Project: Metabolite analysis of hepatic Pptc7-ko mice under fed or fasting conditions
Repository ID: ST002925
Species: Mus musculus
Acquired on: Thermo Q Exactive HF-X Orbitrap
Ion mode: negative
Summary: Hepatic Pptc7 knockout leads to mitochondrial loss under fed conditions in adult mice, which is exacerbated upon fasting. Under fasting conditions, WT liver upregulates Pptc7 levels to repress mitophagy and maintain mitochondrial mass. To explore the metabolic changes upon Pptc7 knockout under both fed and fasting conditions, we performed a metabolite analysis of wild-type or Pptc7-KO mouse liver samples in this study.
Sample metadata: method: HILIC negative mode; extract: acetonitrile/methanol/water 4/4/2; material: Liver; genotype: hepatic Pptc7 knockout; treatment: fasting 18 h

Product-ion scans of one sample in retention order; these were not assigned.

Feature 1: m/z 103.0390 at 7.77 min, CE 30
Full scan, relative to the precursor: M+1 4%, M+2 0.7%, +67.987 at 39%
59.0127/100 73.0284/4 103.0390/26

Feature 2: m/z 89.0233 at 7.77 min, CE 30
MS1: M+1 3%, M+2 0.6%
71.0127/2 87.0076/2 89.0233/100

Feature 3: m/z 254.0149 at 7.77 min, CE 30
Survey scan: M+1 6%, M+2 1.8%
61.9872/100

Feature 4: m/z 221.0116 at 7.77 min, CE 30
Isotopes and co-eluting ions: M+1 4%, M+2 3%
59.0127/1 148.9902/23 221.0118/100

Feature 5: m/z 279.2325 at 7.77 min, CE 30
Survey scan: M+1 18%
278.9304/1 279.2327/100

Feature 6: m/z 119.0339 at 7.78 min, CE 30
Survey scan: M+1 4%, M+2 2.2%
52.1302/51 61.6097/52 61.9872/94 65.3332/52 65.6228/52 79.9562/88 83.4835/51 86.2524/61 94.0286/100 101.7186/55

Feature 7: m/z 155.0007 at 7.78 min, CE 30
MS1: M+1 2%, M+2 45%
59.0127/100

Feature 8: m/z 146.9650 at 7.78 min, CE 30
57.9745/7 61.9872/100

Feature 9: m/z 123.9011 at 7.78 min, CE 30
79.9563/1 123.9010/100

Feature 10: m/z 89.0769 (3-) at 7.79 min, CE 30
71.0127/100 87.0077/79 89.0761/40 89.0793/27

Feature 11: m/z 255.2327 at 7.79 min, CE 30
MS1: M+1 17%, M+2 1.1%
61.9873/3 255.2328/100

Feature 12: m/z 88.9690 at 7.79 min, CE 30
71.0128/100 87.0078/93

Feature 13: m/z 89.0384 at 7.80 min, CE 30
71.0128/100 87.0077/76

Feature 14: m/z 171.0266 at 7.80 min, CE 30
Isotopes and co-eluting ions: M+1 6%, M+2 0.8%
89.0233/100

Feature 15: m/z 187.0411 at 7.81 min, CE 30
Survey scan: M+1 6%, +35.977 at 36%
71.0128/1 89.0234/19 115.0198/12 184.9763/1 187.0412/100

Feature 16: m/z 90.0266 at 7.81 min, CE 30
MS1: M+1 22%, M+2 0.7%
72.0162/2 88.0112/2 90.0267/100

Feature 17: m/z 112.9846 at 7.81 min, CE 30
68.9946/100 112.9846/6

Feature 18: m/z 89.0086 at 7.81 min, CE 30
71.0127/100 87.0076/37

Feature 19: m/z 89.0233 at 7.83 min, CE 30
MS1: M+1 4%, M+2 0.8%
58.9587/1 71.0128/3 71.9642/1 87.0077/2 89.0234/100

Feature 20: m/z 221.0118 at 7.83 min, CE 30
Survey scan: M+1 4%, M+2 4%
59.0127/1 148.9902/22 221.0119/100

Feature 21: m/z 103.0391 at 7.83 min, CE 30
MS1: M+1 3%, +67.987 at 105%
57.0334/4 59.0127/100 73.0284/5 103.0391/24

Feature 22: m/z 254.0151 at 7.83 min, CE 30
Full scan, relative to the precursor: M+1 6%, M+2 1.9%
61.9873/100

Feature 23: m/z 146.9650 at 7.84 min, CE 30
57.9745/6 61.9872/100

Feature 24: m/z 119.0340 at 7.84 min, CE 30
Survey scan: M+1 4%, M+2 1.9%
50.0349/12 52.9423/12 53.9299/14 59.0127/32 61.9873/20 72.9920/36 75.0076/36 80.9769/14 111.9146/13 119.0342/100

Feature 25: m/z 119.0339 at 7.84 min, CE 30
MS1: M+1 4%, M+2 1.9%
51.0769/24 61.9872/100 79.9561/54 94.0288/40 106.9462/27 108.0675/24 110.8738/23

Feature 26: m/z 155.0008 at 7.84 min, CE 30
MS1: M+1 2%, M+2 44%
59.0127/100

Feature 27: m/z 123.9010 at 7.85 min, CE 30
123.9011/100 123.9265/1 123.9876/1 123.9934/1

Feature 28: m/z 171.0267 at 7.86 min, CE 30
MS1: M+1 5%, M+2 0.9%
89.0233/100

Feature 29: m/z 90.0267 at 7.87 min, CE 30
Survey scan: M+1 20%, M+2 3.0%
72.0162/3 88.0109/1 90.0267/100

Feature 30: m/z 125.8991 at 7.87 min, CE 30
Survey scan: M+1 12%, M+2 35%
125.8989/100 125.9887/1

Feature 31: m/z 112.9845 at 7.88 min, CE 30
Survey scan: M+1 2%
68.9946/100 112.9846/6

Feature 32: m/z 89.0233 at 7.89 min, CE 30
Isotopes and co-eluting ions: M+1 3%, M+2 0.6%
64.0556/1 64.9063/1 69.0623/1 71.0128/2 71.9985/1 87.0077/2 89.0234/100

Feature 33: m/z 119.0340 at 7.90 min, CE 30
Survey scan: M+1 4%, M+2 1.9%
61.9872/100 79.9562/79 85.9327/38 94.0291/59

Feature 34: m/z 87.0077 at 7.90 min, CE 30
59.0127/7 72.9921/6 87.0077/100

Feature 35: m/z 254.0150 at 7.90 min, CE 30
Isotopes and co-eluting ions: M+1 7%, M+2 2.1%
61.9872/100

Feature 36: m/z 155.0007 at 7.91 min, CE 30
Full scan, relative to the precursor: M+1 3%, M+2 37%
59.0127/100

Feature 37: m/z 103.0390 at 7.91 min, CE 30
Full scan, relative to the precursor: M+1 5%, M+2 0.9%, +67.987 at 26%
57.0334/8 59.0127/100 73.0284/5 103.0390/34

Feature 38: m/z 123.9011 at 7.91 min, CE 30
79.9562/1 123.9011/100

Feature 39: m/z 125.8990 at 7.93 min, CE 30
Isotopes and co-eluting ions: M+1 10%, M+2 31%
125.8077/2 125.8990/100 125.9878/1

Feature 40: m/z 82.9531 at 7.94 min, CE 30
55.0178/1 66.9581/4 82.9531/100

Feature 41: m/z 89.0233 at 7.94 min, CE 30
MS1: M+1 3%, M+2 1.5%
63.0830/1 71.0128/2 80.9328/1 87.0077/2 89.0234/100

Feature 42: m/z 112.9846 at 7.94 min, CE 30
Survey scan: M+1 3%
68.9947/100 112.9846/8

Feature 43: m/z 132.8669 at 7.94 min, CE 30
132.7667/2 132.8668/100 132.9637/1

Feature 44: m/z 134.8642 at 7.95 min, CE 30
134.8645/100 134.8935/10 134.9638/2 135.0302/1 135.0437/1 135.0496/1

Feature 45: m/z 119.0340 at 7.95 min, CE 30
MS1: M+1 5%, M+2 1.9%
57.0783/9 61.9873/100 66.9569/9 79.9561/13 85.8730/10 94.0287/20

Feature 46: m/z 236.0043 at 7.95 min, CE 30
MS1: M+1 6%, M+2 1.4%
59.0127/31 61.9872/100 142.9977/5

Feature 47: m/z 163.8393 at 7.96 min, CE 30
66.0086/1 72.0079/1 147.0443/2 163.8395/100

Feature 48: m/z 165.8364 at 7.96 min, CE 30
66.0086/1 165.8366/100

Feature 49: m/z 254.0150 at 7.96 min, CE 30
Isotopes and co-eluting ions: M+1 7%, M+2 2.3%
61.9872/100 217.8496/15

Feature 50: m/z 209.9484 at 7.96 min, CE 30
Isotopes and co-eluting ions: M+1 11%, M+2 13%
61.9872/100 209.9486/100

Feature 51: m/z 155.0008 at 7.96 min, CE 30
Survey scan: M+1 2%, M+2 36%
59.0128/100

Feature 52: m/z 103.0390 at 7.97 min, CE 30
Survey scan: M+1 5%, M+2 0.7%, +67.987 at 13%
57.0335/8 59.0127/100 73.0284/7 103.0390/33

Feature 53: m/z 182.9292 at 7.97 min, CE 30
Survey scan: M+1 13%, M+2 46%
61.9872/77 182.9293/100

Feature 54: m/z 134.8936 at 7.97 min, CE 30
99.9247/1 134.8936/100

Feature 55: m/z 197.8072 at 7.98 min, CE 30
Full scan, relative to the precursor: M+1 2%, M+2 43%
160.8412/24 162.8382/63 197.8074/100

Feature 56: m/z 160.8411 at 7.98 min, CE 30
61.9872/1 123.9010/1 125.8988/1 160.8414/100

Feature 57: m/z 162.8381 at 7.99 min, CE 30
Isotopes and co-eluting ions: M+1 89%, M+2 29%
61.9872/1 118.9915/3 162.8386/100

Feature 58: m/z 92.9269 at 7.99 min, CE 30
63.9612/1 65.0134/9 65.9974/2 79.9562/1 92.9269/100

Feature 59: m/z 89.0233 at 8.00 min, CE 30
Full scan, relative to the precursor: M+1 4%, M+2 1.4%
71.0127/3 87.0077/1 89.0233/100

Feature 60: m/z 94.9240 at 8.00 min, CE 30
76.9690/51 94.9240/100

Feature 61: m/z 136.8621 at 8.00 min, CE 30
99.9247/1 136.8620/100

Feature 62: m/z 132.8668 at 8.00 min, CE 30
132.8668/100 132.8991/4 132.9635/1

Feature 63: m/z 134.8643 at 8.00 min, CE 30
134.8646/100 134.8936/71 134.9625/1 134.9692/1

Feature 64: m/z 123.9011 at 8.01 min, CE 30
79.9563/1 123.9011/100

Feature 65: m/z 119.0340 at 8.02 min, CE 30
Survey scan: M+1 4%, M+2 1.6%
56.1207/6 57.4447/9 61.9872/100 65.5071/6 79.9563/18 81.0669/8 99.6183/7

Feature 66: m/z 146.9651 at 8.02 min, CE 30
61.9872/100

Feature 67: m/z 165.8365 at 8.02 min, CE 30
66.0087/2 165.8365/100

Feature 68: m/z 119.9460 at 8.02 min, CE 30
61.9872/100 79.9563/6

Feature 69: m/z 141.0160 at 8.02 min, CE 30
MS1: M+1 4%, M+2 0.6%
59.0127/100 141.0197/23

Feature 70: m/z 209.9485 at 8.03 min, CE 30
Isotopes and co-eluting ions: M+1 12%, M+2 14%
61.9872/100 209.9486/97

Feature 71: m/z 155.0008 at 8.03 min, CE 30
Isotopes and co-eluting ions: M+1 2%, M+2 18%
59.0127/100 61.9872/11

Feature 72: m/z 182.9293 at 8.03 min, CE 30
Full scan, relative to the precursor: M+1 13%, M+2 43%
61.9872/77 182.9294/100

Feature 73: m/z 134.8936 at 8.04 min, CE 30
134.8646/100 134.8935/37 134.9691/1 135.0301/1

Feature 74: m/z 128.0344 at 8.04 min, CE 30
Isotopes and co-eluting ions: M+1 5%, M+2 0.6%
82.0287/2 128.0343/100

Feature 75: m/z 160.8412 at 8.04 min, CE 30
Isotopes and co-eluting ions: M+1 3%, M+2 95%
59.0128/1 116.9167/8 160.8414/100

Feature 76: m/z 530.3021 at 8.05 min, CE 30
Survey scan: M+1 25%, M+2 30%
255.2328/100 480.3091/5

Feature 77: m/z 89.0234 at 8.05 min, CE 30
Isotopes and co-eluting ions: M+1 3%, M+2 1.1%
51.9873/1 56.9620/1 71.0128/3 87.0078/2 89.0234/100

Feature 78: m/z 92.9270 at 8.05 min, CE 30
65.0134/4 72.9213/1 92.9270/100

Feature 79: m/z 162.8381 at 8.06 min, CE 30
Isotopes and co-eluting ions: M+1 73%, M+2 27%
59.0128/1 103.0027/1 118.9916/2 162.8386/100

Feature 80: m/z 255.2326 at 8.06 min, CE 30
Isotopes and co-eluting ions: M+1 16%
61.9873/1 219.8451/12 255.2329/100

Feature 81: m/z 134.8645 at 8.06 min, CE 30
134.8647/100 134.8936/41 134.9636/1 135.0300/1

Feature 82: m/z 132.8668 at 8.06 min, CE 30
132.8669/100 132.8993/2 132.9626/1 132.9693/1

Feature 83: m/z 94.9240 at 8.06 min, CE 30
76.9690/33 94.9240/100

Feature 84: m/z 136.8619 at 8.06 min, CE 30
136.8619/100 136.8908/43

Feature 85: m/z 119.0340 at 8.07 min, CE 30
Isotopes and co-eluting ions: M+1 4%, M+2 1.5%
57.9883/5 59.0053/6 61.9872/100 79.9562/16 89.1158/5 94.0289/6

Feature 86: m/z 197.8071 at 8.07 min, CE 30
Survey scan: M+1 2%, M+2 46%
160.8413/24 162.8382/63 197.8074/100

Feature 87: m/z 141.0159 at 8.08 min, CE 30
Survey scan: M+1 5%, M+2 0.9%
59.0127/100 112.9868/5 141.0198/17

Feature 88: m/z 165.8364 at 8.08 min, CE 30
66.0087/2 165.8366/100

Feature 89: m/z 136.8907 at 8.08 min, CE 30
99.9246/1 136.8909/100

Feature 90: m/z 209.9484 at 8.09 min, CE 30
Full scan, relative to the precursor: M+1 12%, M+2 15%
61.9872/100 209.9485/99

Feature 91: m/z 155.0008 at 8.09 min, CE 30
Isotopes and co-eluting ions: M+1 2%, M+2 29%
59.0127/100

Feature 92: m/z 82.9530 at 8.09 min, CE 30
55.0178/1 66.9581/4 82.9531/100

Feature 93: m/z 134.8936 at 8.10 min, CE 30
99.9247/1 134.8937/100

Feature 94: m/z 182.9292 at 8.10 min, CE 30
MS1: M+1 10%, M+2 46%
61.9873/81 182.9293/100

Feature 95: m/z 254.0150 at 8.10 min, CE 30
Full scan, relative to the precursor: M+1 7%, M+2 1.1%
61.9872/100 217.8495/9

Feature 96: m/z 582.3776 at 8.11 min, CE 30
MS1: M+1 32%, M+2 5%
59.0127/8 224.0688/10 283.2642/100 508.3406/13

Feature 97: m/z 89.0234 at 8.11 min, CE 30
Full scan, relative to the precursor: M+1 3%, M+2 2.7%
71.0127/2 87.0078/1 89.0233/100

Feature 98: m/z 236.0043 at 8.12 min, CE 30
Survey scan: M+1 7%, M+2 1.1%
59.0128/24 61.9873/100 142.9976/6

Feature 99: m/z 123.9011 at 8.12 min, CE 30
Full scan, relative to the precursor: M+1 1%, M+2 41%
79.9561/1 123.9010/100

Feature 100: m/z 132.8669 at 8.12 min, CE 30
132.7679/1 132.8669/100 132.8992/1 132.9632/1
